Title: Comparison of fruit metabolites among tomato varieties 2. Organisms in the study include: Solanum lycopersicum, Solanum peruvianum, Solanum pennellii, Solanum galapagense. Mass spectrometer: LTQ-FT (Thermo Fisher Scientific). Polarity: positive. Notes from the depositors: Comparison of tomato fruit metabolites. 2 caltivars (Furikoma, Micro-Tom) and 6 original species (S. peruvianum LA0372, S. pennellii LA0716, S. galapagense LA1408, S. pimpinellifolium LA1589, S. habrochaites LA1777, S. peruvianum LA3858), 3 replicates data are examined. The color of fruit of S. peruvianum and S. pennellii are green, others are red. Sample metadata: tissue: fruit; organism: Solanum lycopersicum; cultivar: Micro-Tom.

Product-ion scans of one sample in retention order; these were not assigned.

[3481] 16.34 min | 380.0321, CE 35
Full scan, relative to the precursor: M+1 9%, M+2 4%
311.8984 100

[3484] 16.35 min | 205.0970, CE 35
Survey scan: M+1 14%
188.1239 100

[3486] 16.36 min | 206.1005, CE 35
189.0314 100

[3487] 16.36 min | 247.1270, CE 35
240.8592 4
238.0283 41
230.0344 3
229.1088 100
225.0137 3
223.9020 10
219.1076 20
218.0825 39
210.1973 10
206.0821 3
205.1212 23
202.9642 7
201.0825 49
198.7707 7
192.8166 7
190.2112 7
183.0875 4
173.1801 16
172.0564 16
170.9298 11
165.1396 7
161.0343 4
153.1210 3
144.9438 12
114.8983 3
109.1362 3

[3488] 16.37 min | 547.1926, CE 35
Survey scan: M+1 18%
384.9607 3
325.2097 3
205.0461 100
188.1931 50

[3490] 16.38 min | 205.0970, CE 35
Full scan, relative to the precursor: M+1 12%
188.0967 100

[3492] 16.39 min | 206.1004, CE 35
189.0735 100
188.1171 3

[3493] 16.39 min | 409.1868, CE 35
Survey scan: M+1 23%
400.8186 2
392.2835 6
391.1199 12
291.2936 5
205.0997 100
188.1573 47

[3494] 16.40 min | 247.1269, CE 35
236.8734 3
230.1470 3
229.1686 100
226.9892 9
226.0807 11
219.0762 30
217.9835 74
212.0346 6
205.9710 9
205.2078 11
204.0445 4
203.1352 21
202.2455 5
201.0820 67
198.9973 10
193.1479 3
191.0291 11
190.0726 3
189.2339 19
185.1710 12
178.0766 9
177.2193 13
174.8839 5
173.1815 5
172.1223 9
170.9380 6
167.0618 5
164.9710 3
163.0054 4
161.1863 5
159.1114 14
151.1469 5
147.9735 3
135.9371 3
95.0131 7
81.0672 4

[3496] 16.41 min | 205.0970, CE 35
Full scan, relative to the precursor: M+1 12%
188.1083 100

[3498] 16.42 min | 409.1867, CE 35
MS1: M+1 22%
205.0413 100
188.1712 40
146.0746 4

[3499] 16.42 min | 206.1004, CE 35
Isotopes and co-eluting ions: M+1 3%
189.0405 100

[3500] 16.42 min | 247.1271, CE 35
237.8259 22
230.2370 6
229.0842 100
219.0326 42
217.8641 51
211.1599 5
209.0854 2
205.0584 31
203.1058 14
201.1148 57
199.1008 5
193.2066 4
191.1718 7
189.1576 15
187.1584 13
185.0336 4
183.8431 4
183.1771 7
178.2211 2
177.2155 5
175.0682 3
172.0301 8
170.9390 11
169.8643 2
161.0152 17
159.1795 5
153.1821 6
149.1859 5
146.8339 6
145.0459 2
137.0434 8
129.0152 4
121.0605 2
109.1188 5

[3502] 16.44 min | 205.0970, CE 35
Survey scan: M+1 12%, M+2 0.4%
188.0950 100

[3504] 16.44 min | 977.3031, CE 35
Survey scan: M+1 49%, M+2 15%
959.0180 23
958.1168 14
849.2582 50
848.4407 46
814.8748 51
802.4774 30
774.3529 30
773.0547 100
731.2416 19
714.5093 12
627.3913 25
626.7576 61
594.1654 45
465.2538 10

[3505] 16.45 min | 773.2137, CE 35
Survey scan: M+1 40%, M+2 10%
755.0700 3
626.8701 46
611.0517 38
610.4399 2
465.0831 100
449.1449 11
413.2022 3
345.0899 3
303.0725 39

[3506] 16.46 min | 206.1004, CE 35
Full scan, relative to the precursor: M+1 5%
189.0809 100
188.2661 5

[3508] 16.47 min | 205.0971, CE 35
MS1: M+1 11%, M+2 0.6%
188.0961 100

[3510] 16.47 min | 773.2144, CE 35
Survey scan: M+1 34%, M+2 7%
626.8314 46
610.9547 40
464.9883 100
449.0800 12
413.1880 2
345.1880 4
303.1191 41

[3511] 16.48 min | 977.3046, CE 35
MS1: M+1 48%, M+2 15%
959.3196 5
958.2903 10
907.8005 20
830.9681 54
812.9203 13
803.5555 13
800.3489 13
797.2275 26
773.0256 100
757.4975 21
710.0457 33
690.1594 12
651.1615 11
619.1696 22
610.7833 10
609.7004 7
577.1752 56
503.7100 13
489.2380 75
485.9121 42
465.0814 64
418.1616 42
392.8619 7
380.1809 52
303.2113 39

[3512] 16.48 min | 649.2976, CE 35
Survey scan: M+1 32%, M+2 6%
205.1135 100
188.0909 37

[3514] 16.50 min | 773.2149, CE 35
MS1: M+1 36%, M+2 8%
626.9024 50
610.9681 41
593.0782 2
465.0812 100
449.1389 10
345.2054 3
303.1374 40

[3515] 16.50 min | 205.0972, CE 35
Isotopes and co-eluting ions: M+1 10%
188.0574 100

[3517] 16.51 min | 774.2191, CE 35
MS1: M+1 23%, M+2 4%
756.1797 14
733.1884 3
682.4232 3
627.7794 51
626.8486 18
612.0168 55
610.7598 16
609.1999 3
594.4136 10
592.1042 3
576.0656 6
531.4421 4
490.2201 2
489.2477 4
483.1978 7
466.1171 100
465.0093 64
450.1197 16
449.1895 8
425.8363 3
414.2001 4
413.4124 2
388.2437 2
346.1448 5
345.1787 4
343.3271 3
315.2238 2
304.1313 26
303.1638 40

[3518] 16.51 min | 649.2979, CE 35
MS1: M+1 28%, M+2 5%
630.9603 3
205.0553 100
188.1041 37

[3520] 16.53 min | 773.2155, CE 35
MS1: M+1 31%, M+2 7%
626.9052 47
610.9067 38
465.0015 100
449.1339 9
413.0717 3
345.3174 2
303.0432 39

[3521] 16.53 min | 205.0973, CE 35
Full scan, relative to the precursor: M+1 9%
188.0679 100

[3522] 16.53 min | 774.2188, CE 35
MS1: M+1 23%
756.5176 10
755.1036 6
738.5030 3
719.0443 5
713.4781 5
670.1135 6
655.0779 5
652.1160 12
628.0854 100
627.0623 29
612.1094 72
610.9272 37
594.2157 5
557.7779 5
556.8258 6
535.2246 5
529.9202 10
527.8589 5
512.0323 4
492.1716 5
490.0422 7
472.8865 3
466.1626 99
465.3354 68
461.4825 6
450.2215 11
449.1166 14
447.1101 5
396.2192 9
345.9852 6
343.1660 4
333.1934 3
328.0045 7
317.3530 5
304.1372 55
303.0717 42

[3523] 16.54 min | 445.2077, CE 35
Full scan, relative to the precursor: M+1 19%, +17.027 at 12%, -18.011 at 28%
437.3798 19
435.8797 16
426.9928 87
425.1496 10
419.0480 21
404.7892 39
401.4814 15
398.9832 100
391.7580 29
380.9810 19
375.9124 32
368.7851 7
367.2744 8
364.3541 17
360.3578 8
354.8835 15
347.2102 53
330.1376 31
325.9489 68
324.8805 23
316.3122 18
313.2012 19
306.3110 18
288.9601 13
283.0986 12
275.2213 8
265.8235 14
265.1809 8
264.2670 10
246.0620 10
205.1579 20
199.1956 8
187.1542 8
145.1094 10
137.0831 23
127.1518 8

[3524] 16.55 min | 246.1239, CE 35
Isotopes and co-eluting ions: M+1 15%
237.1178 61
231.8735 4
229.0629 13
228.0319 77
224.0638 4
223.2135 4
221.1018 5
217.9901 34
217.0539 16
216.0163 7
214.0215 8
210.0371 14
209.1846 5
208.1962 9
204.9646 3
204.0155 100
203.0535 9
202.1449 17
200.0275 48
190.0661 6
188.0466 3
181.1998 3
180.2181 3
177.0451 4
176.0527 6
175.1427 4
173.0133 4
172.1060 10
171.1688 8
156.0095 4
148.1928 4
132.8846 3
121.9857 2
106.9251 4

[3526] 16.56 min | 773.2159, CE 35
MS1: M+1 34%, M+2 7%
626.9101 55
610.9628 38
593.1044 3
465.0414 100
449.0970 8
431.0854 3
413.1001 4
345.1268 4
303.0764 46

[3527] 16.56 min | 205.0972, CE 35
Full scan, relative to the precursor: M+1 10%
188.0720 100

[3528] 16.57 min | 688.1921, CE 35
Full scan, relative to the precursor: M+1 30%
566.9025 11
555.9633 9
434.9551 17
417.1684 12
416.0308 23
404.9673 2
399.1616 3
393.9584 24
339.1647 4
315.1315 5
297.1299 3
285.1628 2
284.1499 11
273.1209 100
254.1252 4

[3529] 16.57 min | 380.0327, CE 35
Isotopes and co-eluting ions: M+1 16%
311.9625 100

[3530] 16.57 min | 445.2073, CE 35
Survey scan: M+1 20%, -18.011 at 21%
433.9677 4
427.2812 74
424.3863 16
420.2629 11
417.7389 9
414.2120 5
413.2354 5
409.7389 4
401.4394 13
399.1259 100
387.0503 6
370.3495 10
367.1066 8
363.4338 11
348.3483 9
347.2774 44
334.1160 12
329.7378 16
326.0591 7
324.9530 12
323.8049 6
316.0316 27
307.0716 5
303.2327 7
298.6733 30
284.0931 9
283.2362 27
280.9801 7
271.2507 5
265.1404 11
260.9819 4
229.1665 7
228.2362 5
164.1848 5
137.1105 13
136.0558 4

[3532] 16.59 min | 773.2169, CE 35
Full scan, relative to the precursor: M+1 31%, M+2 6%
755.1436 6
626.9613 52
610.9425 49
592.8428 3
465.1235 100
449.0394 11
447.3190 2
413.3224 2
345.0977 5
303.1368 33

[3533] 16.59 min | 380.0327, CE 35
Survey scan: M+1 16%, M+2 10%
311.9226 100

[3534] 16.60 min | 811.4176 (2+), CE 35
1223.5884 4
1222.5271 9
1221.4775 4
1166.5886 6
1165.5096 16
1164.6549 9
1066.4913 8
1065.4746 5
995.5613 4
994.6404 3
802.1005 7
793.9713 8
793.2838 5
789.1696 6
788.3849 17
737.4647 31
736.7711 100
727.9974 8
723.5599 4
722.7424 14
681.3787 3
680.5176 44
679.9016 16
666.4318 14

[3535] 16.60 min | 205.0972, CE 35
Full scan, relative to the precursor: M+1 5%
188.1076 100

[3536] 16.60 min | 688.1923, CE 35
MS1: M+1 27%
566.8744 9
555.9473 5
435.0390 16
417.0677 13
416.0948 23
399.0358 5
393.9380 21
339.1440 2
315.1697 6
297.1673 4
285.1527 2
284.1801 9
273.1216 100
254.1312 2
